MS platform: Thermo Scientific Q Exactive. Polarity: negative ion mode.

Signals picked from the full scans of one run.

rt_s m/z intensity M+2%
182 92.034 4.5e4 -
182 185.045 4.4e4 -
182 96.985 4.0e4 -
182 156.066 3.6e4 -
183 197.048 6.1e4 -
183 169.061 4.9e4 -
183 108.021 4.8e4 -
183 116.921 3.8e4 -
183 157.005 3.8e4 -
183 298.060 3.3e4 -
183 119.035 1.3e5 -
183 293.028 1.2e5 -
183 180.037 8.6e4 -
183 232.924 7.8e4 -
183 122.024 6.6e4 -
183 74.024 6.3e4 -
183 166.050 6.2e4 -
183 188.905 5.6e4 -
183 158.082 5.0e4 -
183 164.035 4.1e4 -
183 171.020 3.4e4 -
183 127.051 3.1e4 -
183 215.009 2.5e4 -
183 145.050 7.9e4 -
183 113.035 5.4e4 -
183 102.056 5.0e4 -
184 310.934 5.4e4 -
184 251.981 3.2e4 -
184 139.040 3.1e4 -
184 224.092 1.6e4 -
184 320.047 1.0e5 -
184 109.040 7.8e4 -
184 186.973 7.3e4 -
184 114.936 7.0e4 -
184 94.030 6.5e4 -
184 141.070 5.6e4 -
184 119.058 5.5e4 -
184 245.103 4.0e4 -
184 118.051 3.8e4 -
184 121.072 3.0e4 -
184 173.957 1.0e5 -
184 197.093 9.5e4 -
184 179.056 5.5e4 -
184 117.001 4.9e4 -
184 256.961 4.1e4 -
184 133.014 3.9e4 -
184 283.116 3.8e4 -
184 155.107 3.4e4 -
184 264.997 3.1e4 -
184 161.045 2.7e4 -
185 105.038 1.1e5 -
185 178.983 9.1e4 -
185 105.960 7.2e4 -
185 548.015 6.7e4 -
185 131.090 6.5e4 -
185 112.040 5.2e4 -
185 93.009 4.4e4 -
185 253.217 3.8e4 -
185 153.067 3.3e4 -
185 269.212 3.0e4 -
185 390.048 1.1e5 -
185 295.025 4.5e4 -
185 97.029 3.7e4 -
185 398.123 3.5e4 -
185 154.940 3.1e4 -
185 380.137 2.7e4 -
185 130.095 2.6e4 -
185 239.032 1.0e5 -
185 174.954 7.4e4 -
185 222.936 6.2e4 -
185 156.965 5.0e4 -
185 142.996 4.7e4 -
185 110.024 4.4e4 -
185 227.041 3.3e4 -
185 217.071 3.3e4 -
186 71.013 1.2e5 -
186 162.019 4.8e4 -
186 125.097 4.8e4 -
186 167.071 2.9e4 -
186 121.944 7.4e4 -
186 184.069 4.2e4 -
186 263.012 3.9e4 -
186 213.051 3.4e4 -
187 188.939 7.7e4 -
187 118.975 5.6e4 -
187 90.009 4.8e4 -
187 94.951 4.7e4 -
187 99.008 4.3e4 -
187 200.986 3.0e4 -
187 140.035 3.0e4 -
187 220.971 2.5e4 -
187 92.975 4.8e4 -
187 328.984 4.5e4 -
187 239.077 4.3e4 -
187 262.955 3.7e4 -
187 120.987 3.1e4 -
187 400.305 2.7e4 -
187 169.050 2.5e4 -
187 180.041 1.0e5 -
187 167.065 9.6e4 -
187 255.365 4.9e4 -
187 221.066 2.7e4 -
187 109.995 2.5e4 -
187 114.019 7.0e4 -
187 288.909 2.7e4 -
187 286.890 2.6e4 -
187 123.020 2.3e4 -
187 82.029 2.1e4 -
188 220.944 4.2e4 -
188 134.024 3.7e4 -
188 85.004 3.0e4 -
188 82.041 2.9e4 -
188 175.001 6.5e4 -
188 176.975 6.1e4 -
188 167.037 3.7e4 -
188 85.974 3.2e4 -
188 206.950 3.2e4 -
188 203.023 3.2e4 -
188 234.975 3.2e4 -
188 158.989 3.1e4 -
188 182.923 2.9e4 -
188 122.036 2.0e4 -
188 345.015 2.0e4 -
188 181.034 5.8e4 -
188 188.092 2.1e4 -
188 328.901 1.9e4 -
189 228.931 8.7e4 -
189 257.015 6.6e4 -
189 135.050 5.3e4 -
189 246.898 4.0e4 -
189 255.360 3.8e4 -
189 78.966 2.3e4 -
189 199.134 2.2e4 -
189 141.923 2.1e4 -
189 115.007 2.0e4 -
189 143.991 7.6e4 -
189 242.007 4.1e4 -
189 251.981 2.0e4 -
189 223.020 1.0e5 -
189 244.905 3.4e4 -
189 352.946 3.3e4 -
189 160.914 2.5e4 -
189 112.999 2.4e4 -
189 98.967 2.3e4 -
189 161.045 2.3e4 -
189 197.997 2.0e4 -
190 180.926 6.5e4 -
190 286.973 6.4e4 -
190 155.947 5.2e4 -
190 143.021 4.9e4 -
190 114.936 4.5e4 -
190 159.102 2.8e4 -
190 107.017 2.7e4 -
190 311.168 2.0e4 -
190 239.128 1.9e4 -
190 233.978 1.9e4 -
190 125.024 1.7e4 -
190 111.008 5.3e4 -
190 151.061 3.3e4 -
190 116.035 3.2e4 -
190 214.988 2.9e4 -
190 169.123 2.3e4 -
190 430.164 2.1e4 -
190 224.933 1.9e4 -
190 71.013 1.1e5 -
190 262.929 4.1e4 -
190 87.003 2.4e4 -
190 173.118 2.0e4 -
190 123.045 1.9e4 -
190 269.212 1.8e4 -
191 270.942 9.0e4 -
191 204.913 5.0e4 -
191 211.010 4.6e4 -
191 81.045 2.5e4 -
191 168.963 2.5e4 -
191 154.062 2.2e4 -
191 294.903 3.4e4 -
191 82.029 2.4e4 -
191 389.528 1.2e5 -
191 200.023 4.2e4 -
191 84.020 3.5e4 -
191 209.154 1.9e4 -
192 197.993 6.6e4 -
192 114.936 4.2e4 -
192 116.043 2.6e4 -
192 71.025 2.1e4 -
192 178.962 1.9e4 -
192 118.969 6.0e4 -
192 278.997 4.8e4 -
192 389.038 8.7e4 -
192 417.041 5.0e4 -
192 119.058 4.9e4 -
192 125.024 1.9e4 -
192 300.968 1.7e4 -
193 141.070 6.0e4 -
193 118.951 2.6e4 -
193 144.975 2.6e4 -
193 126.950 2.5e4 -
193 278.056 2.1e4 -
193 213.149 2.1e4 -
